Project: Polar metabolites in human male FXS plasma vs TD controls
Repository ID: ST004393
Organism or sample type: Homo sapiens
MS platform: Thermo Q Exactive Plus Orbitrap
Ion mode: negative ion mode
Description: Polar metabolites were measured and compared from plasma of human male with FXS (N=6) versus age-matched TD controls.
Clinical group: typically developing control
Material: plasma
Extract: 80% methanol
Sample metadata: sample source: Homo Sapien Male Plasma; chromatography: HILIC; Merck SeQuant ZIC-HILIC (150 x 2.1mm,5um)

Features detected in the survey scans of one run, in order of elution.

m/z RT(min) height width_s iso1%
186.055 4.04 8.0e4 17 -
94.982 4.04 7.4e4 13 -
153.066 4.04 6.7e4 7 -
153.018 4.04 6.6e4 9 -
195.052 4.06 1.1e5 35 -
95.013 4.06 8.3e4 75 -
162.041 4.09 7.3e4 16 -
255.088 4.11 1.6e5 26 -
126.055 4.11 1.1e5 288 -
288.909 4.11 8.6e4 39 -
242.049 4.11 6.6e4 13 -
227.997 4.14 2.4e5 12 -
89.013 4.14 2.1e5 42 -
152.034 4.14 1.0e5 62 -
137.071 4.14 9.8e4 47 -
187.098 4.14 9.4e4 49 -
215.093 4.14 9.3e4 32 -
189.041 4.14 8.6e4 45 -
125.071 4.14 7.8e4 9 -
107.060 4.14 6.9e4 6 -
188.986 4.14 6.9e4 12 -
144.056 4.16 5.5e5 49 -
146.071 4.16 4.8e5 42 -
108.038 4.16 3.9e5 42 -
96.055 4.16 3.2e5 40 -
111.055 4.16 3.2e5 26 -
120.019 4.16 2.7e5 17 -
162.078 4.16 2.7e5 16 -
132.019 4.16 2.5e5 39 -
191.093 4.16 2.3e5 19 -
211.073 4.16 2.2e5 23 -
200.057 4.16 2.1e5 43 -
104.042 4.16 1.6e5 16 -
115.014 4.16 1.6e5 16 -
122.071 4.16 1.5e5 6 -
100.998 4.16 1.4e5 19 -
172.070 4.16 1.4e5 30 -
94.040 4.16 1.3e5 16 -
218.068 4.16 1.2e5 24 -
149.035 4.16 1.2e5 45 -
141.066 4.16 1.2e5 42 -
119.043 4.16 1.1e5 26 -
132.039 4.16 1.1e5 17 -
158.054 4.16 1.1e5 40 -
106.036 4.16 9.8e4 19 -
174.041 4.16 9.3e4 24 -
190.062 4.16 8.2e4 63 -
84.019 4.16 8.2e4 9 -
153.066 4.16 7.8e4 34 -
216.052 4.16 7.3e4 16 -
170.081 4.16 6.8e4 23 -
151.070 4.16 6.8e4 16 -
170.046 4.18 9.2e4 42 -
175.025 4.18 8.2e4 45 -
76.987 4.18 7.8e4 13 -
141.030 4.18 7.4e4 10 -
215.057 4.18 6.9e4 27 -
237.077 4.21 7.7e4 26 -
206.046 4.21 7.3e4 14 -
220.101 4.23 4.0e5 20 -
92.974 4.26 5.7e5 13 -
100.003 4.26 1.5e5 109 -
167.057 4.26 1.5e5 165 -
189.033 4.26 1.2e5 23 -
122.071 4.26 1.1e5 24 -
105.018 4.26 6.7e4 6 -
97.003 4.28 1.5e5 22 -
188.093 4.28 1.3e5 43 -
137.046 4.28 1.2e5 20 -
123.066 4.28 8.6e4 19 -
154.086 4.28 8.5e4 65 -
154.061 4.28 8.1e4 9 -
305.978 4.28 1.2e5 16 -
162.066 4.30 6.6e5 42 -
173.046 4.30 5.3e5 42 -
177.077 4.30 5.2e5 56 -
76.003 4.30 4.1e5 19 -
108.055 4.30 3.9e5 27 -
201.078 4.30 3.5e5 17 -
225.089 4.30 3.4e5 29 13
135.066 4.30 3.1e5 32 -
185.082 4.30 2.8e5 40 -
119.060 4.30 2.6e5 32 -
147.030 4.30 2.6e5 16 -
191.057 4.30 2.5e5 30 -
155.035 4.30 2.2e5 26 -
178.061 4.30 2.2e5 17 -
98.035 4.30 2.1e5 26 -
135.019 4.30 1.9e5 40 -
142.040 4.30 1.9e5 43 -
151.061 4.30 1.8e5 16 -
199.073 4.30 1.8e5 19 -
199.062 4.30 1.8e5 42 -
255.100 4.30 1.8e5 15 -
230.105 4.30 1.8e5 17 -
176.046 4.30 1.7e5 35 -
203.057 4.30 1.7e5 17 -
140.045 4.30 1.7e5 20 -
226.073 4.30 1.6e5 17 -
229.084 4.30 1.6e5 17 -
